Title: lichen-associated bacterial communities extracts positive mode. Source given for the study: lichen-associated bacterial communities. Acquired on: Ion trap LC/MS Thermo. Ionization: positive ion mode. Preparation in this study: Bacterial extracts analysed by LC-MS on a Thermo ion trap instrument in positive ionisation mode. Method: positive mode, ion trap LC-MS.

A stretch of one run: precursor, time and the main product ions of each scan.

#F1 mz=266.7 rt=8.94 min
VERY STRONG (>60%): 202.9
STRONG (25-60%): 220.1 242.7 248.8
MEDIUM (5-25%): 120.1 202.1 211.1 218.9 220.7 222.0 235.8 237.8 239.0 241.7 243.8 247.9 253.3 266.8
WEAK (<5%): 178.3 182.0 193.7 197.2 208.9 212.7 214.7 216.4 231.2 260.3

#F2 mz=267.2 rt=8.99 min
VERY STRONG (>60%): 202.9
STRONG (25-60%): 220.4
MEDIUM (5-25%): 151.8 207.5 217.4 218.0 218.7 240.5 243.6 248.3 249.0
WEAK (<5%): 138.9 150.2 174.5 183.0 191.2 197.3 208.5 209.8 210.9 212.1 216.4 226.8 235.4 238.5 254.4 255.2 256.3

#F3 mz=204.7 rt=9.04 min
VERY STRONG (>60%): 176.6
STRONG (25-60%): 94.0 112.8 129.8 148.6 186.1
MEDIUM (5-25%): 72.1 73.4 75.5 109.9 117.1 131.2 132.0 135.1 137.5 144.0 146.5 150.7 154.9 172.0 178.9 185.5 187.0 188.3 189.2 192.6 194.4
WEAK (<5%): 177.3

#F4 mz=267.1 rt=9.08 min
VERY STRONG (>60%): 202.9
STRONG (25-60%): 220.2 243.6
MEDIUM (5-25%): 209.9 211.0 219.3 224.7 248.7
WEAK (<5%): 137.1 151.9 166.1 167.1 194.3 207.5 212.4 213.2 216.3 217.8 221.2 231.1 234.5 236.8 240.4 242.5 250.4 252.8 254.5 261.2

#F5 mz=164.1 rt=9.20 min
VERY STRONG (>60%): 150.0
STRONG (25-60%): 122.1 153.8 162.0
MEDIUM (5-25%): 71.1 100.9 136.0 137.6 147.0 149.0

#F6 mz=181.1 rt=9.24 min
VERY STRONG (>60%): 124.9 152.9
MEDIUM (5-25%): 70.1 154.1
WEAK (<5%): 67.8 71.1 82.1 83.9 98.0 101.5 123.0 123.8 126.0 157.7 161.7

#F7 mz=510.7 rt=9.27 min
VERY STRONG (>60%): 267.0 324.2
STRONG (25-60%): 307.9 334.9 407.9 447.3 469.7 474.9 491.8
MEDIUM (5-25%): 235.6 300.6 302.6 304.2 315.6 402.1 413.8 422.4 423.5 437.4 461.6 466.1 474.0 483.2 493.2 503.8 508.9
WEAK (<5%): 298.4 439.5

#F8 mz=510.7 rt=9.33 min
VERY STRONG (>60%): 302.4 404.8 446.9 454.2
STRONG (25-60%): 250.3 267.0 307.6 462.2 473.8 479.4 493.1
MEDIUM (5-25%): 227.8 272.6 300.5 308.4 318.0 396.2 407.5 416.4 424.7 436.3 450.0 464.0 481.6 492.1 499.4 504.6 510.9

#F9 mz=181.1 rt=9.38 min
VERY STRONG (>60%): 125.0 153.0
MEDIUM (5-25%): 70.0
WEAK (<5%): 74.0 78.9 86.0 96.9 98.4 114.0 121.8 122.5 126.3 135.1 153.9 161.3 162.1 165.9 170.6 179.2 181.0

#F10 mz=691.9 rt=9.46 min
VERY STRONG (>60%): 438.2 676.6
STRONG (25-60%): 571.1 633.0 689.9
MEDIUM (5-25%): 444.0 563.9 622.7 634.1 651.6

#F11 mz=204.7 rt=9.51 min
VERY STRONG (>60%): 149.0 163.0 176.3 177.0 179.3 186.1
STRONG (25-60%): 93.9 132.2 147.9 159.1 161.0 188.1 194.4
MEDIUM (5-25%): 124.3 137.9 162.0 180.8 181.5 184.1 188.7 191.6 193.4 197.0
WEAK (<5%): 106.6

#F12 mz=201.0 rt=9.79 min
VERY STRONG (>60%): 128.9
STRONG (25-60%): 146.8 173.0 183.0
MEDIUM (5-25%): 110.9 127.9 153.0 159.1
WEAK (<5%): 84.2 86.9 100.9 110.1 138.9 154.2 155.0 156.1 159.7 164.9 169.5 172.1 176.7 177.7 184.0

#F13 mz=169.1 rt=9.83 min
VERY STRONG (>60%): 70.0
STRONG (25-60%): 98.0 141.0
MEDIUM (5-25%): 125.2 150.9 152.1
WEAK (<5%): 80.4 84.9 96.2 112.7 113.8 131.3 133.0 140.2 167.4

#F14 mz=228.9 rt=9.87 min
VERY STRONG (>60%): 128.8 211.0
STRONG (25-60%): 146.8
MEDIUM (5-25%): 82.8 110.9 128.2 140.9 187.1 192.9 202.8 210.3 228.8
WEAK (<5%): 88.9 98.8 100.1 101.2 103.2 127.1 158.0 184.0 200.1 208.7 219.9

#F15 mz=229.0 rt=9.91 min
VERY STRONG (>60%): 128.8 146.8 210.9
MEDIUM (5-25%): 82.9 100.9 110.9 141.0 193.0 209.8
WEAK (<5%): 70.9 86.0 100.0 127.3 130.8 143.9 145.3 180.8 182.0 186.9 187.8 195.1 196.7 205.7 222.7 228.9

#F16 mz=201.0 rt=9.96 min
VERY STRONG (>60%): 128.8
STRONG (25-60%): 173.1 183.0
MEDIUM (5-25%): 110.7 146.8
WEAK (<5%): 83.1 86.9 101.0 153.0 155.7 158.9 164.7 168.2 172.1 182.2 200.8

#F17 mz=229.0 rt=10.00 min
VERY STRONG (>60%): 146.8 210.9
STRONG (25-60%): 128.8 193.0
MEDIUM (5-25%): 82.7 100.2 111.1 140.8 228.9
WEAK (<5%): 87.9 101.0 108.8 114.3 125.1 143.0 145.7 181.8 186.1 186.8 190.0 197.2 199.9 201.2 202.4 205.5 209.3 210.3 218.7

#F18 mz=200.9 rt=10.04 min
VERY STRONG (>60%): 128.8
MEDIUM (5-25%): 110.9 127.9 146.8 173.0 176.7 182.9
WEAK (<5%): 86.1 129.8 146.0 152.9 159.0 163.5 164.8 182.1

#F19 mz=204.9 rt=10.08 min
VERY STRONG (>60%): 149.1 177.1
STRONG (25-60%): 119.9 132.8 134.0 161.9 168.8 176.0 189.2 190.6 194.7
MEDIUM (5-25%): 93.9 98.3 101.3 106.9 120.8 131.0 132.1 142.9 158.9 159.7 160.8 171.8 180.8 185.7 187.3 192.4 205.0

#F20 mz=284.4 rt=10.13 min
VERY STRONG (>60%): 148.2 256.8
STRONG (25-60%): 149.5 175.0 176.9 226.0 242.6 270.1 271.6 276.7
MEDIUM (5-25%): 84.8 120.8 125.0 180.1 186.0 220.1 223.1 224.8 239.1 241.1 255.3 256.1 258.8 259.6 265.6 267.1 279.9
WEAK (<5%): 274.3

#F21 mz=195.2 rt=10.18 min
VERY STRONG (>60%): 138.1
STRONG (25-60%): 135.0
MEDIUM (5-25%): 57.9 110.1 137.5 138.9 167.0 177.0 185.7
WEAK (<5%): 58.9 70.0 76.6 86.0 108.1 111.3 121.2 132.9 136.1 148.8 153.3 161.3 164.8 171.5 175.1 176.0 181.1 189.4 195.2

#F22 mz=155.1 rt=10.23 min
VERY STRONG (>60%): 127.0
STRONG (25-60%): 70.0
MEDIUM (5-25%): 97.7 98.9 110.3 113.7 123.3 131.7 136.8 144.3
WEAK (<5%): 67.9 68.8 70.7 81.9 109.0 112.0 114.4 115.1 122.4 126.3 132.4 138.0 149.0

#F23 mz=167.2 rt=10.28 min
VERY STRONG (>60%): 143.6 148.9
STRONG (25-60%): 134.0 138.6 142.8 166.8
MEDIUM (5-25%): 83.1 84.3 85.2 100.2 111.2 124.4 125.7 135.1 139.3 139.9 144.8 155.3 157.1 158.2 160.7
WEAK (<5%): 96.1 106.6 149.7 159.1 165.1

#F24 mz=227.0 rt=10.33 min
VERY STRONG (>60%): 209.1
STRONG (25-60%): 198.7
MEDIUM (5-25%): 86.0 95.1 100.1 127.2 166.1 170.4 180.9 182.8 183.9 208.4 210.1 215.0 220.3 226.8
WEAK (<5%): 70.0 85.0 92.3 136.3 142.9 150.1 167.0 173.1 176.9 191.7 212.6 213.3

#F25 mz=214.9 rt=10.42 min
VERY STRONG (>60%): 157.8 196.9
STRONG (25-60%): 169.0
MEDIUM (5-25%): 140.9 158.8 187.0
WEAK (<5%): 113.0 125.7 139.9 153.0 157.1 170.3 173.1 174.0 176.6 181.0 196.0 197.9

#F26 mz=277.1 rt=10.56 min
VERY STRONG (>60%): 136.0 231.0 249.0
MEDIUM (5-25%): 86.0 125.0 203.0 259.0 276.8
WEAK (<5%): 118.9 137.2 147.0 171.1 185.8 202.4 207.8 218.2 220.9 231.9

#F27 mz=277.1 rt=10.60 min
VERY STRONG (>60%): 136.0
STRONG (25-60%): 231.0 248.9
MEDIUM (5-25%): 125.2 186.2 203.1 250.1 259.0
WEAK (<5%): 85.7 91.3 119.2 135.3 136.7 171.1 185.0 201.9 209.8 216.4 217.1 218.5 220.5 232.0 248.1 260.0

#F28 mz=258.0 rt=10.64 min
VERY STRONG (>60%): 241.0
STRONG (25-60%): 114.2
MEDIUM (5-25%): 127.6 130.8 172.9 173.9 181.4 184.1 184.9 199.2 214.9 216.8 221.8 223.9 233.6 234.4 235.8 238.8 240.2 247.8 251.3 258.3
WEAK (<5%): 84.3 116.2 164.7 207.0 213.1 216.2

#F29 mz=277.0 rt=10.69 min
VERY STRONG (>60%): 136.0 249.0
STRONG (25-60%): 231.0
MEDIUM (5-25%): 86.1 125.1 147.2 170.8 258.9
WEAK (<5%): 91.2 118.9 134.9 136.6 150.5 202.3 203.2 203.9 220.5 250.9 257.8 260.1

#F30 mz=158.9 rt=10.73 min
VERY STRONG (>60%): 124.7 128.9 146.5
STRONG (25-60%): 88.8 106.8 129.8 131.0
MEDIUM (5-25%): 78.9 89.8 96.8 99.3 107.9 111.9 113.8 114.8 117.0 118.0 125.8 134.7 135.8 140.9 147.6 148.7 150.8
WEAK (<5%): 55.9 70.5 121.4 157.1

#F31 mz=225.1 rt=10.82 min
VERY STRONG (>60%): 183.0 197.1
STRONG (25-60%): 168.8
MEDIUM (5-25%): 141.0 155.0 164.8 181.1 196.3
WEAK (<5%): 81.2 112.9 120.7 124.2 165.8 179.0 180.0 182.2 206.4

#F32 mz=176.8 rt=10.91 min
VERY STRONG (>60%): 158.9
STRONG (25-60%): 177.0
MEDIUM (5-25%): 121.1 134.9 149.3 174.4
WEAK (<5%): 81.1 119.9 148.3 151.8 153.9 158.3 162.5

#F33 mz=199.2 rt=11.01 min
VERY STRONG (>60%): 181.0 195.8
STRONG (25-60%): 139.0 142.0 157.1 157.8 167.0 175.8 182.1
MEDIUM (5-25%): 67.4 73.9 86.0 110.8 112.1 113.1 114.0 115.1 124.4 137.9 139.8 152.9 155.1 170.0 171.0 172.0 173.1 179.8 199.0

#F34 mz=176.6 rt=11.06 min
VERY STRONG (>60%): 158.9
STRONG (25-60%): 134.9 176.8
MEDIUM (5-25%): 121.0 125.8 147.6 149.0 171.9
WEAK (<5%): 107.1 124.2 130.1 133.0 135.9 153.7 157.4 160.3 162.8 172.7 173.5 174.1

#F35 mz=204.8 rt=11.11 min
VERY STRONG (>60%): 177.0
STRONG (25-60%): 94.0 149.0
MEDIUM (5-25%): 96.1 104.8 107.0 120.0 122.0 132.1 134.2 161.1 163.0 163.8 176.0 178.8 185.0 186.1 186.9 189.3 203.0 205.2
WEAK (<5%): 82.9 93.0 143.9 159.5 160.1 164.6 196.5

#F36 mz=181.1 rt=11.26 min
VERY STRONG (>60%): 153.0
MEDIUM (5-25%): 95.9 124.2 124.9 138.9 157.6 163.0 163.9 165.3 181.1
WEAK (<5%): 84.8 86.2 93.0 94.1 97.1 98.0 117.9 121.0 135.3 137.9 140.0 154.0

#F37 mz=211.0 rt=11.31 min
VERY STRONG (>60%): 140.9 168.7 183.0 193.0
STRONG (25-60%): 85.9 138.1 194.1
MEDIUM (5-25%): 70.0 71.0 84.9 101.1 111.0 112.9 126.8 147.2 150.7 152.2 155.2 166.4 167.4 174.9 178.0
WEAK (<5%): 122.9 139.1 160.6 181.1 196.1 204.3

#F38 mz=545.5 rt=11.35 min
VERY STRONG (>60%): 508.8 527.9
STRONG (25-60%): 335.7 446.8 451.1 471.0 499.1 500.9 526.8 533.4 536.0 539.5
MEDIUM (5-25%): 375.9 427.2 448.7 456.3 476.4 484.6 487.9 520.7

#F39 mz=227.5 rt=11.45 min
VERY STRONG (>60%): 209.0
STRONG (25-60%): 85.9 199.1 211.0
MEDIUM (5-25%): 81.0 100.1 124.8 142.8 152.9 154.1 171.0 178.8 180.9 182.0 185.0 210.2
WEAK (<5%): 94.6 117.0 156.6 158.0 168.2 169.3 172.9 183.9 195.1 207.8 216.6 227.5

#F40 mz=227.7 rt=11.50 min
VERY STRONG (>60%): 211.0
STRONG (25-60%): 209.0
MEDIUM (5-25%): 86.0 99.9 140.6 181.0 182.1 187.9 199.0 210.0
WEAK (<5%): 88.1 95.9 110.9 117.2 136.1 143.1 158.1 158.8 168.0 168.9 171.1 184.9 192.1 195.1 200.3 227.5

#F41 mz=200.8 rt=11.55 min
VERY STRONG (>60%): 128.8
STRONG (25-60%): 173.1 182.9
MEDIUM (5-25%): 110.9 146.8
WEAK (<5%): 74.1 101.0 113.0 115.3 127.4 137.1 138.9 150.8 153.1 158.9 164.8 172.2 176.3 201.1

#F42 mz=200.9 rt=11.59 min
VERY STRONG (>60%): 128.8
STRONG (25-60%): 172.9 183.0
MEDIUM (5-25%): 110.9 126.5 128.1 146.6 152.7
WEAK (<5%): 82.9 86.0 101.1 127.2 139.8 145.1 153.4 155.0 155.9 158.2 159.2 164.6 181.8 185.6 186.8 200.6

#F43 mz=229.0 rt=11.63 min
VERY STRONG (>60%): 146.9 210.9
STRONG (25-60%): 128.8 140.9
MEDIUM (5-25%): 82.8 110.8 127.7 192.9 210.0
WEAK (<5%): 85.1 99.8 101.0 123.3 129.8 136.7 145.3 146.2 182.9 186.7 197.1 199.7 201.1 208.9 213.5 229.0

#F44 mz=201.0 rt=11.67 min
VERY STRONG (>60%): 128.7
STRONG (25-60%): 172.9 183.0
MEDIUM (5-25%): 110.7 146.8 182.0
WEAK (<5%): 60.0 72.0 86.2 98.9 101.0 125.9 127.6 136.9 141.1 152.9 154.8 169.8 170.9 172.1 176.2 183.7 186.9

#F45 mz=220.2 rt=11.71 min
VERY STRONG (>60%): 136.1 203.1
MEDIUM (5-25%): 137.1 204.1
WEAK (<5%): 91.0 134.9 148.9 161.2 162.5 179.9 202.1 205.1 208.9 210.9

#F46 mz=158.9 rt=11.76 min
VERY STRONG (>60%): 88.8 124.7 146.5
STRONG (25-60%): 106.7 128.9 140.7
MEDIUM (5-25%): 70.8 71.8 85.8 96.9 102.0 107.8 111.9 113.8 114.8 117.0 126.8 129.8 131.0 134.8 141.8 143.9 147.8 148.5
WEAK (<5%): 72.9 91.0 123.9 127.9

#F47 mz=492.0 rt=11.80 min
VERY STRONG (>60%): 221.3 365.5 420.4 423.9
STRONG (25-60%): 205.6 327.8 442.8 443.9 448.3 457.1 461.9
MEDIUM (5-25%): 319.0 350.6 399.6 402.1 438.3 468.0 472.9 473.9 487.1
WEAK (<5%): 336.5

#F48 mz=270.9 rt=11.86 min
VERY STRONG (>60%): 211.1 252.6
STRONG (25-60%): 95.2 190.8 224.4 227.1 254.2
MEDIUM (5-25%): 121.1 123.7 125.1 137.8 149.0 153.0 173.2 177.2 182.0 184.9 214.2 220.8 228.2 229.0 239.2 242.1 247.6 253.3 256.5 257.6 261.5

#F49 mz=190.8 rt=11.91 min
VERY STRONG (>60%): 70.9 148.8 159.0 173.0
STRONG (25-60%): 97.1 105.1 130.9 135.1 147.0 160.8 166.7 174.0 186.6
MEDIUM (5-25%): 70.2 109.0 110.9 118.9 120.0 125.5 131.7 133.6 137.0 146.0 147.8 167.6 175.2
WEAK (<5%): 93.0 184.4

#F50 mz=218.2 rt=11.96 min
VERY STRONG (>60%): 203.0
MEDIUM (5-25%): 161.6 189.2 194.5 199.9 200.9
WEAK (<5%): 101.0 122.9 134.9 135.8 143.1 146.3 155.0 157.2 157.9 158.9 159.5 170.4 172.3 173.1 174.0 174.9 176.8 188.3 190.0 198.9 209.4 218.0

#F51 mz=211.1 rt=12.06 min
VERY STRONG (>60%): 183.1 193.0 194.0
STRONG (25-60%): 168.8
MEDIUM (5-25%): 70.0 85.9 112.8 126.9 138.1 140.8 147.0 155.1 166.9
WEAK (<5%): 71.0 80.8 99.1 105.1 108.7 111.1 114.0 123.1 136.8 149.0 151.1 165.0 175.0 176.2 182.5
